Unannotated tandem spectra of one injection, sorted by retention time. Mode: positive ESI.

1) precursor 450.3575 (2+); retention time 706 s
|| Mass || int % ||
|| 60.0810 || 100 ||
|| 149.0237 || 8 ||
|| 69.8685 || 6 ||
|| 103.1616 || 6 ||
|| 126.7916 || 6 ||
|| 64.6669 || 5 ||
|| 76.9451 || 5 ||
|| 68.3382 || 5 ||
|| 60.1538 || 4 ||
|| 78.2639 || 4 ||

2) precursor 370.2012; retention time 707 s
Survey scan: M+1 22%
|| Mass || int % ||
|| 370.2008 || 100 ||
|| 84.0806 || 14 ||
|| 328.1541 || 9 ||
|| 174.1093 || 8 ||
|| 174.0170 || 7 ||
|| 70.0656 || 7 ||
|| 287.8388 || 7 ||

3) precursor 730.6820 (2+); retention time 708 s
|| Mass || int % ||
|| 386.3404 || 100 ||
|| 384.3252 || 68 ||
|| 105.0698 || 38 ||
|| 401.3517 || 30 ||
|| 403.3675 || 25 ||
|| 59.0491 || 15 ||
|| 215.7464 || 12 ||
|| 117.0702 || 11 ||
|| 667.6161 || 10 ||
|| 653.1038 || 10 ||
|| 131.0852 || 9 ||
|| 215.4685 || 9 ||
|| 477.5411 || 9 ||
|| 88.0792 || 9 ||

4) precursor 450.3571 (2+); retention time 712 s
|| Mass || int % ||
|| 60.0809 || 100 ||
|| 149.0232 || 21 ||
|| 382.4333 || 7 ||
|| 241.3543 || 6 ||
|| 85.9408 || 6 ||
|| 52.9948 || 6 ||
|| 59.9105 || 6 ||
|| 118.3128 || 6 ||

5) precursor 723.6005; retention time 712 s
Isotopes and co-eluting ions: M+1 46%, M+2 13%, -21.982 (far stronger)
|| Mass || int % ||
|| 723.5956 || 100 ||
|| 449.0639 || 13 ||
|| 186.1413 || 11 ||
|| 54.9089 || 11 ||
|| 51.9740 || 10 ||

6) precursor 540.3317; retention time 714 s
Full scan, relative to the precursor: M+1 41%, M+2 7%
|| Mass || int % ||
|| 353.8683 || 100 ||
|| 224.8870 || 91 ||
|| 88.6078 || 84 ||
|| 356.7815 || 82 ||
|| 211.7032 || 81 ||
|| 236.4865 || 80 ||
|| 157.4345 || 76 ||
|| 57.7939 || 70 ||
|| 61.3332 || 64 ||

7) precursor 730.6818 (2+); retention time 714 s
|| Mass || int % ||
|| 386.3406 || 100 ||
|| 384.3255 || 67 ||
|| 105.0699 || 49 ||
|| 403.3673 || 28 ||
|| 401.3514 || 24 ||
|| 355.2964 || 12 ||
|| 59.0492 || 11 ||
|| 667.6157 || 10 ||
|| 131.0851 || 10 ||
|| 288.9290 || 9 ||
|| 394.8307 || 9 ||
|| 631.6013 || 9 ||
|| 272.6822 || 9 ||
|| 404.9158 || 9 ||

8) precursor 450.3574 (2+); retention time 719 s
|| Mass || int % ||
|| 60.0809 || 100 ||
|| 91.9972 || 6 ||
|| 387.1208 || 5 ||
|| 173.4319 || 5 ||
|| 122.7620 || 5 ||
|| 74.9462 || 5 ||
|| 102.2104 || 4 ||
|| 61.6982 || 4 ||

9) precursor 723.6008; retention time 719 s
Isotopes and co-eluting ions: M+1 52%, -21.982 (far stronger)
|| Mass || int % ||
|| 723.6016 || 100 ||
|| 354.8992 || 13 ||
|| 247.3109 || 12 ||
|| 59.0491 || 11 ||
|| 54.9479 || 11 ||

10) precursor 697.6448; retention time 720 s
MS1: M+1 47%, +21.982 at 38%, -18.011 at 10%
|| Mass || int % ||
|| 100.1120 || 100 ||
|| 381.3840 || 83 ||
|| 661.6190 || 46 ||
|| 397.3781 || 40 ||
|| 643.6095 || 39 ||
|| 379.3682 || 32 ||
|| 264.7837 || 16 ||
|| 522.8673 || 16 ||
|| 330.6718 || 16 ||
|| 393.6681 || 16 ||
|| 396.9819 || 15 ||
|| 521.8397 || 13 ||
|| 73.9924 || 13 ||
|| 192.2461 || 13 ||

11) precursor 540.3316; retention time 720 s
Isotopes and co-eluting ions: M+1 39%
|| Mass || int % ||
|| 195.9645 || 100 ||
|| 484.2313 || 93 ||
|| 203.9033 || 82 ||
|| 74.0173 || 72 ||

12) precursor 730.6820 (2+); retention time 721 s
|| Mass || int % ||
|| 386.3411 || 100 ||
|| 384.3262 || 67 ||
|| 105.0697 || 39 ||
|| 403.3682 || 25 ||
|| 401.3517 || 25 ||
|| 131.0849 || 14 ||
|| 355.2957 || 9 ||
|| 122.0961 || 8 ||
|| 107.7467 || 7 ||
|| 270.1212 || 7 ||
|| 136.6329 || 7 ||
|| 68.1308 || 7 ||
|| 216.9633 || 7 ||
|| 106.3127 || 7 ||

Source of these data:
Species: Homo sapiens
Instrument: Thermo Q Exactive Orbitrap
Time: 24 hours
Material: lung cancer cells
Genotype: wild type
Treatment: 13C3 serine tracer
Strain: A549
Method: reversed phase C30, positive mode
Title: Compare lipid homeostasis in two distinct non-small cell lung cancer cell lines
